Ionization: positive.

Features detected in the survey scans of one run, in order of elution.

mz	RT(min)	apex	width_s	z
601.562	16.26	2.7e1	6	-
508.493	16.26	2.4e1	5	-
610.624	16.27	4.2e1	8	-
650.677	16.27	4.2e1	4	-
630.607	16.27	3.3e1	5	-
540.569	16.27	3.2e1	8	-
658.639	16.27	3.1e1	4	-
680.703	16.27	2.6e1	4	-
631.595	16.27	2.3e1	6	-
569.606	16.27	2.2e1	4	-
629.582	16.28	1.8e1	10	-
497.489	16.28	1.5e1	4	-
500.517	16.28	1.3e1	7	-
719.746	16.28	1.2e1	6	-
676.695	16.29	3.1e1	5	-
706.738	16.29	2.1e1	4	-
573.529	16.29	2.0e1	6	-
625.657	16.29	1.9e1	3	-
339.359	16.29	1.6e1	4	-
709.703	16.29	1.5e1	4	-
698.679	16.29	1.4e1	3	-
236.165	16.29	8.1e0	5	-
565.559	16.30	3.0e1	11	-
661.659	16.30	2.7e1	5	-
136.024	16.30	1.5e1	10	-
505.457	16.30	1.3e1	4	-
757.752	16.30	8.1e0	4	-
149.932	16.30	6.1e0	5	-
534.514	16.30	3.0e1	8	-
649.658	16.30	2.3e1	7	-
626.657	16.30	1.8e1	3	-
538.542	16.31	4.3e1	7	-
635.631	16.31	3.2e1	4	-
560.527	16.31	2.6e1	11	-
506.487	16.31	1.7e1	5	-
142.102	16.31	1.1e1	5	-
215.129	16.32	1.7e1	4	-
541.561	16.33	2.2e1	5	-
532.500	16.33	1.6e1	8	-
391.286	16.33	1.5e1	5	-
